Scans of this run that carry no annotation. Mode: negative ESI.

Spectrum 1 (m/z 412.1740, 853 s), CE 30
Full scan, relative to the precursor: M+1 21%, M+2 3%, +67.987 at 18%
strong (>30%): 121.0295 345.1687 389.1589
medium (5-30%): 67.9528 67.9560 67.9596 67.9647 120.9776 124.8366 143.1873 184.0582 212.1349 258.8340 305.1761 390.1643

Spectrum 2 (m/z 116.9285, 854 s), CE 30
strong (>30%): 50.1612 61.3760 69.4905 71.7536 86.5346

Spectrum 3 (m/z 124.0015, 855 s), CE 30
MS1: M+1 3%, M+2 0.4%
strong (>30%): 67.8841 97.4402
medium (5-30%): 52.9296

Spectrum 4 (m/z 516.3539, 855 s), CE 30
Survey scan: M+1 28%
strong (>30%): 67.8795 67.8850 84.0088
medium (5-30%): 99.1243 119.0607 191.1797 317.0830 448.0047

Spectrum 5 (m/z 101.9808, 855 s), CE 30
strong (>30%): 52.7606 75.2792 92.0567 93.4659

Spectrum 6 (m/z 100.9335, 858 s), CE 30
strong (>30%): 60.0264 67.1920 69.6125 97.4369

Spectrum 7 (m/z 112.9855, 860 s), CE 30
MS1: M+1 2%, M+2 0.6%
strong (>30%): 59.3534 66.0707 69.6110 80.4200 97.4393

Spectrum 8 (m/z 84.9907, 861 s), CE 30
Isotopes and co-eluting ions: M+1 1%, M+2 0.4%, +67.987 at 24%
strong (>30%): 67.2216 69.9897

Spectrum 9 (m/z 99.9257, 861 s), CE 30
strong (>30%): 99.9256
weak (<5%): 66.9886 69.9886

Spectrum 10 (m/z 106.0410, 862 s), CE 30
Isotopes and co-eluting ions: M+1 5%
strong (>30%): 56.6786 61.4487 61.4653 67.3839 72.2894

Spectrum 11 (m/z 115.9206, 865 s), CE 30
strong (>30%): 50.2337 71.1824 72.3114 99.1627

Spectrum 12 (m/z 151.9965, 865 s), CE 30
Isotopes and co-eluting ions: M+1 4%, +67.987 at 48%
strong (>30%): 84.9905 105.8927 112.0495 120.1217

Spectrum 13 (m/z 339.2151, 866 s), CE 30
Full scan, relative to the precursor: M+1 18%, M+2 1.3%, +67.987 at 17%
strong (>30%): 225.2221 271.2275 339.2158
medium (5-30%): 116.0716 272.2310

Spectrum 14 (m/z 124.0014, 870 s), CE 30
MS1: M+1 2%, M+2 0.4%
strong (>30%): 71.3096 91.6900

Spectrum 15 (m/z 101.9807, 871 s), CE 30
strong (>30%): 70.5824 83.4312 88.9969 90.0070

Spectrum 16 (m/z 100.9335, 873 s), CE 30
strong (>30%): 68.2436 97.4382
medium (5-30%): 78.4983 91.4103 92.5622 97.4440

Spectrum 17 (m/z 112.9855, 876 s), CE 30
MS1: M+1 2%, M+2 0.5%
strong (>30%): 63.9265 76.4382 77.6434 79.0407 80.7272 96.2366

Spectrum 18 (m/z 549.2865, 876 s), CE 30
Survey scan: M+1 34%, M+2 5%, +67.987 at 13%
strong (>30%): 96.9599 481.2987 549.2867
medium (5-30%): 482.3015

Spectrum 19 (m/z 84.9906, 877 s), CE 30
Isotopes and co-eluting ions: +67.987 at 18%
strong (>30%): 57.0927 69.6412 70.4425

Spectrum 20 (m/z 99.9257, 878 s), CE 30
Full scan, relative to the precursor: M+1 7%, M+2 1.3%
strong (>30%): 99.9256
weak (<5%): 69.9867

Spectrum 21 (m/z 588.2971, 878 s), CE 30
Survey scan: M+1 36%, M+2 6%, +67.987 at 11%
strong (>30%): 96.9598 479.2829 481.2976 503.2808 547.2704
medium (5-30%): 52.0581 118.9419 181.0974 345.6694 504.2865

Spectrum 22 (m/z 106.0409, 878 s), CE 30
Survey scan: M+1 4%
strong (>30%): 67.8138 97.4421
medium (5-30%): 52.1245 59.7452 63.8068 68.0732 97.4357 102.5180

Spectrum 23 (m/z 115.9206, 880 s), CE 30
strong (>30%): 60.1412 104.2185 110.6560

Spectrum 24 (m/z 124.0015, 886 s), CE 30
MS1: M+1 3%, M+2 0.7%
strong (>30%): 62.2986 89.3939 110.3512

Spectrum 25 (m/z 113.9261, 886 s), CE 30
strong (>30%): 57.6976 74.5914 79.4244

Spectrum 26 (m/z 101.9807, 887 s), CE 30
strong (>30%): 68.5883 97.4397
medium (5-30%): 59.9362 62.6944 87.4653

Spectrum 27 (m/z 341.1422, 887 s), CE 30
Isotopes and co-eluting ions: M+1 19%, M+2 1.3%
strong (>30%): 99.9257 116.9285 341.1425
medium (5-30%): 115.9201
weak (<5%): 70.0163 194.9139 197.8801

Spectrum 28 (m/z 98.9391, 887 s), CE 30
strong (>30%): 98.9392
medium (5-30%): 54.2809

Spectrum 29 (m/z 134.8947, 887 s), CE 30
strong (>30%): 59.2286 71.6994 71.8812 91.7324 117.2014

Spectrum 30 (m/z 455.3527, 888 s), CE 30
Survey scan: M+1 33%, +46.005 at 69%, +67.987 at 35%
strong (>30%): 455.3524
weak (<5%): 113.8394

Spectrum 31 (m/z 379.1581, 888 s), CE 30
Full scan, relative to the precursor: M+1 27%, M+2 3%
strong (>30%): 99.9256 115.9205 116.9283 379.1577
medium (5-30%): 100.9332

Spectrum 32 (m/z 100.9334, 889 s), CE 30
strong (>30%): 54.8098 61.2583 67.8475

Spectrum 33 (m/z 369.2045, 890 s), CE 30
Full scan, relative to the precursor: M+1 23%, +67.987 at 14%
strong (>30%): 301.2171 369.2043
medium (5-30%): 302.2212

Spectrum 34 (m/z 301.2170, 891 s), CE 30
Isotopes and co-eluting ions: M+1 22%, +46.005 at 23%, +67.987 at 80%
strong (>30%): 301.2169
weak (<5%): 130.2352 148.8586 229.2753

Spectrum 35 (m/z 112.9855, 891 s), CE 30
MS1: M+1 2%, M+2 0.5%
strong (>30%): 60.7998 97.4386

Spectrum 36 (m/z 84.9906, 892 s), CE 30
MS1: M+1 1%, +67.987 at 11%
strong (>30%): 50.9084 56.7724

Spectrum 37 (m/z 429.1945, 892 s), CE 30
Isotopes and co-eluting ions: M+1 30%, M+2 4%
strong (>30%): 115.9206
medium (5-30%): 100.9334 116.9285 429.1940
weak (<5%): 172.9550

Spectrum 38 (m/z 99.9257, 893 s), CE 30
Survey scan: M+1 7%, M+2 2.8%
strong (>30%): 99.9257
weak (<5%): 69.9860 79.9431

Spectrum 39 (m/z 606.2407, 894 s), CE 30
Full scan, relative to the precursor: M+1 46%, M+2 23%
strong (>30%): 84.0089 503.2112
medium (5-30%): 257.0727 300.9539
weak (<5%): 54.0005 314.1850 351.7986

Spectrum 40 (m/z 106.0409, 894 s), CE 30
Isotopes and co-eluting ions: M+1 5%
strong (>30%): 54.6914 62.0381 63.1782 87.9997 93.7471 95.2429

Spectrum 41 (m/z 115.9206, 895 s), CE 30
strong (>30%): 55.5304 81.8070 87.4539 88.8343

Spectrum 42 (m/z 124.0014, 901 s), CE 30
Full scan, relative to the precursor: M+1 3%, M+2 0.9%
strong (>30%): 51.2408 55.8907 97.4377 115.6331

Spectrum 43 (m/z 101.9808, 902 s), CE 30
strong (>30%): 52.1553 66.7619 77.2040

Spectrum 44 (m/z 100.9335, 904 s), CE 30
strong (>30%): 68.4231 97.4371 97.4425
medium (5-30%): 67.2179 94.0523

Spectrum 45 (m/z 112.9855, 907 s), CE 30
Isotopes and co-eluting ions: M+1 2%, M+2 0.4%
strong (>30%): 58.0016 61.8454 70.9674 87.8134 88.5186

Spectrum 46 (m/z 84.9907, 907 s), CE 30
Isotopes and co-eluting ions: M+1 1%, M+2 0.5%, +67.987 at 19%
strong (>30%): 61.8603 70.4381 71.0497 75.1947

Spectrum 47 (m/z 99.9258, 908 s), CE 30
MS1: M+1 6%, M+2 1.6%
strong (>30%): 99.9256
weak (<5%): 69.9830

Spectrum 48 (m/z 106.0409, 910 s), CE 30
strong (>30%): 51.2600 56.8234 68.5522 68.5560 83.9188 86.6633 97.4381

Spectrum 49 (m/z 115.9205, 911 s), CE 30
strong (>30%): 55.7573 71.3100 89.0591 90.9157 98.2506 108.1406

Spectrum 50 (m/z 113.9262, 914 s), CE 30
strong (>30%): 67.8943 68.9442 69.0304 69.0335 69.0373 69.9914

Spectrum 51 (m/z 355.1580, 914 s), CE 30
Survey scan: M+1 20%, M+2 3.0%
strong (>30%): 99.9256 116.9283 355.1577
medium (5-30%): 115.9205
weak (<5%): 100.9334 343.1566

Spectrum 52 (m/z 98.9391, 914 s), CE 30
strong (>30%): 98.9390
medium (5-30%): 50.0605 52.0321 55.9798

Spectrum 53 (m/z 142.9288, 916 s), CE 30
strong (>30%): 113.9258
medium (5-30%): 66.6451 79.4707 83.0462 97.4384 99.4207 103.9899

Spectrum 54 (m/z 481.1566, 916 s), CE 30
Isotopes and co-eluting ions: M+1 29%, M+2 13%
strong (>30%): 96.9599 435.1512
medium (5-30%): 58.5148 70.1527 70.6027 86.3603 135.7164

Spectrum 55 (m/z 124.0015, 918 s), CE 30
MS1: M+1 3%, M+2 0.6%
strong (>30%): 51.1009 77.7928 86.5877

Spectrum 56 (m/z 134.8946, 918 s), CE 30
strong (>30%): 50.3620 52.5129 66.1737 69.5740 70.5403 70.6082

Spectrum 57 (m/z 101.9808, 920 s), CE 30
strong (>30%): 54.7163 59.4737 79.0495

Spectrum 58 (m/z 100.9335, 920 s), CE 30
strong (>30%): 69.6058 69.6093 73.3290 77.5569 82.5084 97.4429

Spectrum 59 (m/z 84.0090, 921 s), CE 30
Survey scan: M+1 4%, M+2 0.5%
strong (>30%): 84.0089

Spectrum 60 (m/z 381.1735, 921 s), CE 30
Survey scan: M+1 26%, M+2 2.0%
strong (>30%): 99.9257 116.9283 381.1735
medium (5-30%): 115.9205
weak (<5%): 100.9334

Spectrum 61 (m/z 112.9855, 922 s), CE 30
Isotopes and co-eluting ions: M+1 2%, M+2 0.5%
strong (>30%): 51.7124 53.8956 54.2391

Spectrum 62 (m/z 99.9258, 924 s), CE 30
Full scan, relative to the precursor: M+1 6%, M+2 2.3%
strong (>30%): 99.9256

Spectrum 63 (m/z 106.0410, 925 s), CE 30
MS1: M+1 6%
strong (>30%): 57.2047 67.8513 97.7556 104.3295

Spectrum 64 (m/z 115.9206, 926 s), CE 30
strong (>30%): 56.3697 97.4375

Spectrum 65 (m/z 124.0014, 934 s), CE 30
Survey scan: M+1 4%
strong (>30%): 97.4413 115.3203 118.5818

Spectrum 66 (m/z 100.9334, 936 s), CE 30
strong (>30%): 50.2889 52.1584 85.4660 94.5825 97.4400

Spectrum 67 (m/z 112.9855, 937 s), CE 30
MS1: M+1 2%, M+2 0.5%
strong (>30%): 52.7773 53.6004 62.8224 90.0032 108.0340

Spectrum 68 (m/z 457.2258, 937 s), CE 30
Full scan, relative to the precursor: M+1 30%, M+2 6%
strong (>30%): 115.9205 457.2258
medium (5-30%): 100.9335 116.9283 172.9543

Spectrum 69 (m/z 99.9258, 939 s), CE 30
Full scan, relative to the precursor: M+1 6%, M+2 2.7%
strong (>30%): 99.9257
weak (<5%): 50.9020 69.9810 77.9911

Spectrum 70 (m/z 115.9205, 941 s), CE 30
strong (>30%): 51.3169 62.5929 69.5933 69.9637 71.3363 71.6097 110.6312

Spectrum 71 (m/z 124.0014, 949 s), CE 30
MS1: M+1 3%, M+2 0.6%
strong (>30%): 65.5035 71.3026 84.2755 91.3621 96.5838 97.4393

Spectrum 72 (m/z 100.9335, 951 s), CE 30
strong (>30%): 56.0999 64.5658 65.6676 76.3798 96.2237

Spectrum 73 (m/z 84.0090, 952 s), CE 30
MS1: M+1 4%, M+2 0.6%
strong (>30%): 53.3307 56.7326 57.1349 65.7505 67.9799 68.2719 68.8156 68.9784 70.4707 80.2366 84.0089

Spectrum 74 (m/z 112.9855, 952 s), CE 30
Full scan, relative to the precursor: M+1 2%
strong (>30%): 97.4403

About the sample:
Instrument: Thermo Scientific Q Exactive Plus
